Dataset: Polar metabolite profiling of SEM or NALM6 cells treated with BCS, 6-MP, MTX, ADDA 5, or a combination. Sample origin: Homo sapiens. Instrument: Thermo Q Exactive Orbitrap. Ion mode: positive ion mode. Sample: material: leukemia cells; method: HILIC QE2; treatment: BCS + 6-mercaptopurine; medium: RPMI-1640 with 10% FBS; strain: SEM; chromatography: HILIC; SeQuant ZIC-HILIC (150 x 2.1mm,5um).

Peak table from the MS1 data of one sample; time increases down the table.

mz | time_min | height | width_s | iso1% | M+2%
380.167 | 10.09 | 1.5e5 | 31 | - | -
172.133 | 10.09 | 1.3e5 | 10 | - | -
499.063 | 10.12 | 6.9e5 | 15 | - | -
158.154 | 10.12 | 5.1e5 | 112 | - | -
292.114 | 10.12 | 3.8e5 | 32 | - | -
302.087 | 10.14 | 1.1e6 | 13 | 18 | -
205.082 | 10.14 | 9.3e5 | 13 | - | -
245.113 | 10.14 | 7.7e5 | 15 | - | -
321.054 | 10.14 | 4.7e5 | 12 | - | -
289.103 | 10.14 | 3.8e5 | 45 | - | -
273.119 | 10.14 | 2.0e5 | 13 | - | -
166.049 | 10.14 | 1.7e5 | 9 | - | -
146.165 | 10.14 | 1.6e5 | 15 | - | -
166.060 | 10.17 | 4.9e5 | 15 | - | -
215.103 | 10.17 | 4.5e5 | 26 | - | -
203.103 | 10.17 | 2.4e5 | 41 | - | -
450.018 | 10.17 | 2.2e5 | 23 | - | -
177.087 | 10.19 | 1.3e6 | 29 | - | -
185.092 | 10.19 | 1.1e6 | 50 | - | -
103.039 | 10.19 | 2.2e5 | 31 | - | -
625.114 | 10.19 | 2.1e5 | 13 | - | -
212.165 | 10.19 | 1.6e5 | 18 | - | -
72.044 | 10.21 | 7.4e5 | 16 | - | -
305.097 | 10.21 | 5.4e5 | 32 | - | -
773.151 | 10.21 | 5.2e5 | 12 | 34 | -
74.024 | 10.21 | 4.9e5 | 22 | - | -
259.092 | 10.21 | 4.4e5 | 26 | - | -
405.009 | 10.21 | 3.3e5 | 10 | - | -
347.108 | 10.21 | 2.3e5 | 34 | - | -
228.050 | 10.21 | 2.3e5 | 71 | - | -
426.991 | 10.21 | 2.0e5 | 10 | - | -
338.062 | 10.21 | 1.4e5 | 7 | - | -
167.068 | 10.24 | 1.1e6 | 18 | - | -
630.070 | 10.24 | 7.1e5 | 13 | 31 | -
265.103 | 10.24 | 6.8e5 | 40 | - | -
429.059 | 10.24 | 6.6e5 | 18 | - | -
299.087 | 10.24 | 1.8e5 | 18 | - | -
138.055 | 10.26 | 1.1e6 | 19 | - | -
545.049 | 10.26 | 6.1e5 | 15 | - | -
119.086 | 10.26 | 3.4e5 | 444 | - | -
615.153 | 10.26 | 3.1e5 | 12 | - | -
175.071 | 10.26 | 3.0e5 | 39 | - | -
341.098 | 10.26 | 2.6e5 | 22 | - | -
260.053 | 10.26 | 2.5e5 | 9 | - | -
231.069 | 10.26 | 2.1e5 | 19 | - | -
487.140 | 10.26 | 1.8e5 | 10 | - | -
422.035 | 10.26 | 1.5e5 | 7 | - | -
788.614 | 10.26 | 1.4e5 | 44 | - | -
266.087 | 10.29 | 1.2e6 | 47 | - | -
276.119 | 10.29 | 6.5e5 | 18 | - | -
385.070 | 10.29 | 4.1e5 | 13 | - | -
127.050 | 10.29 | 2.9e5 | 23 | - | -
166.057 | 10.29 | 2.8e5 | 13 | - | -
148.067 | 10.29 | 2.7e5 | 22 | - | -
463.119 | 10.29 | 2.6e5 | 25 | - | -
324.059 | 10.29 | 2.6e5 | 9 | - | -
150.128 | 10.29 | 2.1e5 | 72 | - | -
461.104 | 10.29 | 1.7e5 | 20 | - | -
183.077 | 10.29 | 1.6e5 | 18 | - | -
211.064 | 10.31 | 1.0e6 | 18 | - | -
415.080 | 10.31 | 9.8e5 | 29 | 29 | -
431.093 | 10.31 | 6.2e5 | 19 | - | -
356.129 | 10.31 | 4.9e5 | 16 | - | -
365.118 | 10.31 | 4.3e5 | 20 | - | -
652.052 | 10.31 | 2.7e5 | 16 | - | -
447.071 | 10.31 | 2.6e5 | 16 | - | -
212.056 | 10.31 | 2.3e5 | 41 | - | -
166.051 | 10.31 | 2.1e5 | 9 | - | -
143.045 | 10.31 | 2.1e5 | 46 | - | -
359.108 | 10.31 | 1.9e5 | 75 | - | -
346.088 | 10.31 | 1.7e5 | 20 | - | -
350.108 | 10.31 | 1.5e5 | 23 | - | -
335.058 | 10.31 | 1.3e5 | 15 | - | -
351.103 | 10.34 | 1.0e6 | 23 | - | -
254.087 | 10.34 | 5.9e5 | 13 | - | -
360.113 | 10.34 | 4.7e5 | 13 | - | -
129.018 | 10.34 | 4.4e5 | 18 | - | -
358.097 | 10.34 | 3.5e5 | 28 | - | -
235.056 | 10.34 | 2.9e5 | 22 | - | -
279.159 | 10.34 | 2.7e5 | 637 | - | -
384.093 | 10.34 | 2.6e5 | 20 | - | -
255.064 | 10.34 | 2.4e5 | 9 | - | -
392.118 | 10.34 | 1.8e5 | 28 | - | -
342.102 | 10.34 | 1.5e5 | 15 | - | -
270.102 | 10.34 | 1.5e5 | 51 | - | -
251.087 | 10.36 | 1.6e6 | 10 | - | -
407.043 | 10.36 | 1.6e6 | 6 | - | -
276.195 | 10.36 | 1.5e6 | 530 | 16 | -
304.066 | 10.36 | 1.4e6 | 26 | 11 | -
239.066 | 10.36 | 1.3e6 | 22 | - | -
128.034 | 10.36 | 1.3e6 | 20 | - | -
303.082 | 10.36 | 1.2e6 | 26 | - | -
224.076 | 10.36 | 1.1e6 | 25 | - | -
203.066 | 10.36 | 8.5e5 | 35 | - | -
428.083 | 10.36 | 6.2e5 | 13 | - | -
420.332 | 10.36 | 6.1e5 | 81 | - | -
157.013 | 10.36 | 5.8e5 | 12 | - | -
248.076 | 10.36 | 5.6e5 | 40 | - | -
133.061 | 10.36 | 5.3e5 | 56 | - | -
185.056 | 10.36 | 5.3e5 | 25 | - | -
419.315 | 10.36 | 4.9e5 | 650 | 34 | -
446.093 | 10.36 | 4.8e5 | 6 | - | -
449.104 | 10.36 | 4.7e5 | 31 | - | -
286.055 | 10.36 | 4.6e5 | 19 | - | -
274.055 | 10.36 | 4.4e5 | 18 | - | -
433.108 | 10.36 | 3.7e5 | 18 | - | -
376.098 | 10.36 | 3.7e5 | 13 | - | -
197.045 | 10.36 | 3.7e5 | 18 | - | -
188.055 | 10.36 | 3.3e5 | 25 | - | -
209.077 | 10.36 | 3.3e5 | 25 | - | -
238.092 | 10.36 | 3.2e5 | 29 | - | -
460.203 | 10.36 | 3.2e5 | 4 | - | -
126.019 | 10.36 | 3.0e5 | 15 | - | -
405.113 | 10.36 | 2.9e5 | 41 | - | -
287.087 | 10.36 | 2.9e5 | 32 | - | -
110.024 | 10.36 | 2.9e5 | 15 | - | -
100.039 | 10.36 | 2.7e5 | 18 | - | -
175.024 | 10.36 | 2.7e5 | 15 | - | -
423.124 | 10.36 | 2.5e5 | 63 | - | -
410.073 | 10.36 | 2.4e5 | 12 | - | -
167.045 | 10.36 | 2.4e5 | 32 | - | -
419.093 | 10.36 | 2.4e5 | 21 | - | -
469.130 | 10.36 | 2.3e5 | 18 | - | -
272.076 | 10.36 | 2.3e5 | 34 | - | -
285.094 | 10.36 | 2.3e5 | 118 | - | -
148.054 | 10.36 | 2.2e5 | 16 | - | -
241.082 | 10.36 | 2.1e5 | 25 | - | -
193.034 | 10.36 | 2.1e5 | 9 | - | -
249.072 | 10.36 | 2.1e5 | 15 | - | -
307.065 | 10.36 | 2.1e5 | 26 | - | -
157.061 | 10.36 | 2.0e5 | 59 | - | -
172.141 | 10.36 | 2.0e5 | 23 | - | -
757.087 | 10.36 | 2.0e5 | 10 | - | -
167.034 | 10.36 | 2.0e5 | 41 | - | -
644.102 | 10.36 | 1.9e5 | 10 | - | -
317.097 | 10.36 | 1.9e5 | 29 | - | -
224.055 | 10.36 | 1.9e5 | 25 | - | -
760.583 | 10.36 | 1.8e5 | 39 | - | -
256.093 | 10.36 | 1.8e5 | 9 | - | -
181.061 | 10.36 | 1.7e5 | 48 | - | -
243.050 | 10.36 | 1.7e5 | 29 | - | -
381.113 | 10.36 | 1.7e5 | 28 | - | -
663.453 | 10.36 | 1.7e5 | 76 | - | -
427.087 | 10.36 | 1.7e5 | 10 | - | -
302.098 | 10.36 | 1.6e5 | 46 | - | -
311.108 | 10.36 | 1.6e5 | 44 | - | -
189.087 | 10.36 | 1.5e5 | 13 | - | -
343.113 | 10.36 | 1.5e5 | 19 | - | -
256.263 | 10.36 | 1.4e5 | 18 | - | -
433.331 | 10.36 | 1.4e5 | 13 | - | -
451.119 | 10.38 | 1.1e6 | 15 | 14 | -
156.029 | 10.38 | 1.1e6 | 15 | - | -
324.092 | 10.38 | 1.1e6 | 25 | - | -
365.069 | 10.38 | 7.7e5 | 18 | - | -
338.119 | 10.38 | 7.1e5 | 15 | - | -
228.071 | 10.38 | 7.1e5 | 13 | - | -
173.056 | 10.38 | 7.0e5 | 22 | - | -
112.039 | 10.38 | 6.6e5 | 28 | - | -
344.058 | 10.38 | 6.3e5 | 22 | - | -
131.034 | 10.38 | 6.0e5 | 25 | - | -
301.066 | 10.38 | 5.6e5 | 16 | - | -
215.016 | 10.38 | 5.6e5 | 13 | - | -
234.061 | 10.38 | 5.2e5 | 16 | - | -
215.066 | 10.38 | 4.6e5 | 23 | - | -
309.092 | 10.38 | 4.3e5 | 19 | - | -
235.092 | 10.38 | 4.0e5 | 19 | - | -
323.108 | 10.38 | 3.4e5 | 20 | - | -
364.087 | 10.38 | 2.9e5 | 25 | - | -
216.050 | 10.38 | 2.8e5 | 19 | - | -
421.108 | 10.38 | 2.8e5 | 69 | - | -
433.039 | 10.38 | 2.6e5 | 15 | - | -
197.056 | 10.38 | 2.4e5 | 31 | - | -
426.124 | 10.38 | 2.4e5 | 21 | - | -
256.030 | 10.38 | 2.3e5 | 19 | - | -
226.034 | 10.38 | 2.3e5 | 22 | - | -
212.065 | 10.38 | 2.1e5 | 9 | - | -
451.050 | 10.38 | 2.0e5 | 9 | - | -
460.120 | 10.38 | 2.0e5 | 15 | - | -
268.045 | 10.38 | 1.8e5 | 13 | - | -
170.045 | 10.38 | 1.8e5 | 48 | - | -
436.108 | 10.38 | 1.8e5 | 54 | - | -
378.085 | 10.38 | 1.7e5 | 6 | - | -
360.092 | 10.38 | 1.6e5 | 50 | - | -
267.090 | 10.38 | 1.4e5 | 10 | - | -
325.076 | 10.38 | 1.4e5 | 9 | - | -
114.055 | 10.38 | 1.3e5 | 34 | - | -
414.060 | 10.38 | 1.3e5 | 21 | - | -
213.048 | 10.41 | 1.3e6 | 15 | - | -
367.098 | 10.41 | 7.0e5 | 60 | - | -
258.061 | 10.41 | 6.3e5 | 23 | - | -
132.029 | 10.41 | 5.0e5 | 15 | - | -
290.050 | 10.41 | 3.0e5 | 18 | - | -
142.050 | 10.41 | 2.8e5 | 34 | - | -
214.035 | 10.41 | 2.8e5 | 16 | - | -
259.056 | 10.41 | 2.7e5 | 19 | - | -
144.029 | 10.41 | 2.5e5 | 26 | - | -
141.041 | 10.41 | 2.4e5 | 13 | - | -
335.108 | 10.41 | 2.4e5 | 44 | - | -
452.103 | 10.41 | 2.4e5 | 29 | - | -
211.045 | 10.41 | 2.3e5 | 12 | - | -
348.070 | 10.41 | 2.0e5 | 26 | - | -
379.097 | 10.41 | 2.0e5 | 26 | - | -
323.060 | 10.41 | 1.9e5 | 35 | - | -
240.050 | 10.41 | 1.7e5 | 29 | - | -
380.118 | 10.41 | 1.6e5 | 26 | - | -
155.034 | 10.41 | 1.5e5 | 12 | - | -
410.129 | 10.41 | 1.4e5 | 44 | - | -
368.082 | 10.43 | 1.3e6 | 24 | - | -
164.055 | 10.43 | 1.1e6 | 13 | - | -
354.102 | 10.43 | 6.6e5 | 35 | - | -
351.043 | 10.43 | 5.9e5 | 13 | - | -
363.054 | 10.43 | 5.7e5 | 22 | - | -
305.050 | 10.43 | 4.1e5 | 19 | - | -
137.046 | 10.43 | 4.0e5 | 12 | - | -
155.045 | 10.43 | 4.0e5 | 22 | - | -
177.066 | 10.43 | 3.3e5 | 16 | - | -
349.054 | 10.43 | 3.3e5 | 10 | - | -
215.055 | 10.43 | 2.8e5 | 19 | - | -
491.089 | 10.43 | 2.4e5 | 46 | - | -
396.113 | 10.43 | 2.2e5 | 50 | - | -
187.071 | 10.43 | 2.1e5 | 34 | - | -
406.038 | 10.43 | 1.9e5 | 25 | - | -
496.093 | 10.43 | 1.9e5 | 10 | - | -
86.060 | 10.43 | 1.7e5 | 62 | - | -
255.061 | 10.43 | 1.7e5 | 16 | - | -
194.066 | 10.43 | 1.7e5 | 62 | - | -
310.124 | 10.43 | 1.6e5 | 9 | - | -
386.119 | 10.43 | 1.6e5 | 32 | - | -
345.092 | 10.43 | 1.5e5 | 34 | - | -
349.135 | 10.43 | 1.5e5 | 9 | - | -
262.056 | 10.43 | 1.5e5 | 35 | - | -
531.157 | 10.43 | 1.3e5 | 35 | - | -
437.104 | 10.43 | 1.3e5 | 22 | - | -
146.045 | 10.46 | 7.4e5 | 22 | - | -
285.071 | 10.46 | 6.4e5 | 13 | - | -
248.124 | 10.46 | 6.2e5 | 23 | - | -
307.077 | 10.46 | 4.8e5 | 38 | - | -
140.034 | 10.46 | 3.8e5 | 29 | - | -
314.050 | 10.46 | 3.3e5 | 26 | - | -
335.097 | 10.46 | 2.9e5 | 40 | - | -
277.066 | 10.46 | 2.9e5 | 18 | - | -
113.023 | 10.46 | 2.6e5 | 23 | - | -
200.056 | 10.46 | 2.5e5 | 35 | - | -
236.124 | 10.46 | 2.3e5 | 21 | - | -
186.062 | 10.46 | 2.3e5 | 13 | - | -
192.087 | 10.46 | 2.3e5 | 38 | - | -
232.101 | 10.46 | 2.1e5 | 13 | - | -
397.108 | 10.46 | 1.6e5 | 35 | - | -
320.097 | 10.46 | 1.5e5 | 10 | - | -
275.076 | 10.46 | 1.5e5 | 23 | - | -
375.103 | 10.46 | 1.4e5 | 24 | - | -
178.123 | 10.46 | 1.4e5 | 65 | - | -
277.103 | 10.48 | 9.8e5 | 7 | - | -
206.066 | 10.48 | 8.5e5 | 18 | - | -
290.087 | 10.48 | 5.2e5 | 19 | - | -
378.103 | 10.48 | 2.3e5 | 65 | - | -
409.108 | 10.48 | 2.1e5 | 24 | - | -
560.136 | 10.48 | 1.8e5 | 24 | - | -
393.113 | 10.48 | 1.6e5 | 40 | - | -
194.118 | 10.48 | 1.6e5 | 192 | - | -
300.071 | 10.48 | 1.6e5 | 41 | - | -
270.061 | 10.48 | 1.5e5 | 27 | - | -
195.123 | 10.48 | 1.4e5 | 179 | - | -
168.029 | 10.51 | 1.4e6 | 13 | - | -
226.056 | 10.51 | 1.3e6 | 10 | - | -
273.071 | 10.51 | 6.6e5 | 18 | - | -
415.119 | 10.51 | 4.5e5 | 16 | - | -
182.045 | 10.51 | 3.5e5 | 16 | - | -
171.040 | 10.51 | 2.8e5 | 29 | - | -
284.097 | 10.51 | 2.2e5 | 16 | - | -
449.090 | 10.51 | 2.1e5 | 22 | - | -
210.040 | 10.51 | 1.7e5 | 16 | - | -
317.061 | 10.51 | 1.6e5 | 13 | - | -
466.118 | 10.51 | 1.6e5 | 16 | - | -
158.045 | 10.53 | 8.2e5 | 15 | - | -
186.040 | 10.53 | 5.9e5 | 12 | - | -
141.018 | 10.53 | 5.0e5 | 18 | - | -
571.125 | 10.53 | 3.9e5 | 12 | - | -
247.056 | 10.53 | 3.6e5 | 21 | - | -
350.119 | 10.53 | 3.2e5 | 15 | - | -
607.101 | 10.53 | 2.0e5 | 10 | - | -
369.085 | 10.53 | 1.6e5 | 18 | - | -
304.085 | 10.53 | 1.6e5 | 29 | - | -
221.077 | 10.56 | 8.7e5 | 44 | - | -
169.013 | 10.56 | 3.1e5 | 12 | - | -
262.103 | 10.56 | 2.9e5 | 29 | - | -
439.020 | 10.56 | 2.3e5 | 10 | - | -
246.985 | 10.56 | 2.1e5 | 10 | - | -
187.022 | 10.56 | 1.9e5 | 22 | - | -
388.086 | 10.56 | 1.5e5 | 35 | - | -
142.027 | 10.58 | 2.1e5 | 18 | - | -
355.097 | 10.58 | 1.5e5 | 18 | - | -
124.039 | 10.58 | 1.3e5 | 53 | - | -
270.103 | 10.58 | 1.3e5 | 196 | - | -
340.087 | 10.60 | 1.6e6 | 6 | - | -
407.043 | 10.60 | 1.5e6 | 7 | - | -
249.108 | 10.60 | 1.5e6 | 6 | - | -
337.087 | 10.60 | 1.5e6 | 47 | 12 | -
295.113 | 10.60 | 1.5e6 | 6 | - | -
385.061 | 10.60 | 1.3e6 | 13 | - | -
289.055 | 10.60 | 8.8e5 | 6 | - | -
213.087 | 10.60 | 8.3e5 | 6 | - | -
383.093 | 10.60 | 7.6e5 | 9 | - | -
348.056 | 10.60 | 7.1e5 | 9 | - | -
288.071 | 10.60 | 6.8e5 | 15 | - | -
242.066 | 10.60 | 6.1e5 | 38 | - | -
247.092 | 10.60 | 6.0e5 | 6 | - | -
406.059 | 10.60 | 5.0e5 | 13 | - | -
323.080 | 10.60 | 4.4e5 | 7 | - | -
246.061 | 10.60 | 4.2e5 | 38 | - | -
295.085 | 10.60 | 3.6e5 | 29 | - | -
415.098 | 10.60 | 3.5e5 | 10 | - | -
387.103 | 10.60 | 3.2e5 | 32 | - | -
148.080 | 10.60 | 2.6e5 | 9 | - | -
312.092 | 10.60 | 2.3e5 | 43 | - | -
467.115 | 10.60 | 2.3e5 | 27 | - | -
229.082 | 10.60 | 2.3e5 | 40 | - | -
389.118 | 10.60 | 2.0e5 | 13 | - | -
404.129 | 10.60 | 1.8e5 | 15 | - | -
183.077 | 10.60 | 1.7e5 | 13 | - | -
261.060 | 10.60 | 1.3e5 | 10 | - | -
245.113 | 10.63 | 2.9e5 | 13 | - | -
371.129 | 10.65 | 1.1e6 | 33 | - | -
201.051 | 10.65 | 3.4e5 | 16 | - | -
209.003 | 10.65 | 2.4e5 | 16 | - | -
353.108 | 10.68 | 2.4e5 | 50 | - | -
475.095 | 10.68 | 2.4e5 | 43 | - | -
243.026 | 10.68 | 2.0e5 | 13 | - | -
183.040 | 10.68 | 1.6e5 | 27 | - | -
431.080 | 10.68 | 1.4e5 | 30 | - | -
335.073 | 10.70 | 9.4e5 | 10 | - | -
347.059 | 10.70 | 4.0e5 | 19 | - | -
390.102 | 10.70 | 3.2e5 | 35 | - | -
283.019 | 10.70 | 3.0e5 | 13 | - | -
375.090 | 10.70 | 2.9e5 | 37 | - | -
248.087 | 10.70 | 1.8e5 | 15 | - | -
290.146 | 10.70 | 1.7e5 | 10 | - | -
301.053 | 10.70 | 1.3e5 | 34 | - | -
433.095 | 10.70 | 1.3e5 | 28 | - | -
332.108 | 10.73 | 3.2e5 | 22 | - | -
357.055 | 10.73 | 2.1e5 | 12 | - | -
481.130 | 10.73 | 1.6e5 | 37 | - | -
345.056 | 10.73 | 1.5e5 | 24 | - | -
372.132 | 10.73 | 1.5e5 | 27 | - | -
386.095 | 10.73 | 1.3e5 | 13 | - | -
95.060 | 10.75 | 7.0e5 | 43 | - | -
317.048 | 10.75 | 1.7e5 | 15 | - | -
164.103 | 10.78 | 9.0e5 | 6 | - | -
262.050 | 10.78 | 8.7e5 | 24 | - | -
264.071 | 10.78 | 8.6e5 | 43 | - | -
364.098 | 10.78 | 7.3e5 | 44 | - | -
626.119 | 10.78 | 3.3e5 | 15 | 38 | -
112.087 | 10.78 | 1.7e5 | 33 | - | -
340.105 | 10.78 | 1.5e5 | 28 | - | -
319.077 | 10.80 | 1.1e6 | 18 | 15 | -
230.027 | 10.80 | 1.1e6 | 22 | - | -
598.000 | 10.80 | 9.8e5 | 24 | 25 | 15
280.066 | 10.80 | 4.8e5 | 15 | - | -
295.077 | 10.83 | 6.9e5 | 13 | - | -
306.082 | 10.83 | 6.3e5 | 16 | - | -
203.053 | 10.83 | 4.7e5 | 9 | - | -
360.054 | 10.83 | 4.3e5 | 21 | - | -
394.097 | 10.83 | 3.5e5 | 18 | - | -
223.075 | 10.83 | 2.8e5 | 12 | - | -
517.130 | 10.83 | 2.0e5 | 33 | - | -
326.108 | 10.83 | 1.3e5 | 27 | - | -
430.109 | 10.85 | 4.1e5 | 19 | - | -
478.062 | 10.85 | 2.3e5 | 13 | - | -
112.050 | 10.85 | 1.4e5 | 12 | - | -
311.050 | 10.85 | 1.3e5 | 18 | - | -
329.061 | 10.88 | 1.2e6 | 21 | 14 | -
447.067 | 10.88 | 5.5e5 | 12 | - | -
324.059 | 10.88 | 4.2e5 | 12 | - | -
289.066 | 10.88 | 4.0e5 | 18 | - | -
342.043 | 10.88 | 3.0e5 | 37 | - | -
385.027 | 10.88 | 3.0e5 | 13 | - | -
389.130 | 10.90 | 3.1e5 | 10 | - | -
346.076 | 10.90 | 2.9e5 | 52 | - | -
345.043 | 10.90 | 1.9e5 | 49 | - | -
325.064 | 10.90 | 1.8e5 | 15 | - | -
346.040 | 10.90 | 1.6e5 | 10 | - | -
273.037 | 10.95 | 7.5e5 | 19 | - | -
467.101 | 10.95 | 2.8e5 | 16 | - | -
161.056 | 10.95 | 1.7e5 | 24 | - | -
484.130 | 10.98 | 7.2e5 | 18 | 19 | -
318.081 | 10.98 | 5.3e5 | 25 | - | -
362.069 | 10.98 | 5.3e5 | 13 | - | -
318.093 | 10.98 | 5.3e5 | 18 | - | -
313.029 | 10.98 | 3.3e5 | 15 | - | -
377.082 | 11.00 | 1.1e6 | 21 | 15 | -
385.037 | 11.00 | 2.3e5 | 15 | - | -
363.103 | 11.00 | 1.8e5 | 55 | - | -
243.061 | 11.03 | 2.7e5 | 19 | - | -
385.087 | 11.03 | 2.1e5 | 19 | - | -
288.082 | 11.03 | 2.1e5 | 16 | - | -
346.124 | 11.03 | 1.3e5 | 24 | - | -
389.080 | 11.05 | 7.5e5 | 15 | 13 | -
437.092 | 11.05 | 4.0e5 | 40 | 21 | -
376.098 | 11.05 | 3.5e5 | 16 | - | -
403.098 | 11.05 | 2.0e5 | 56 | - | -
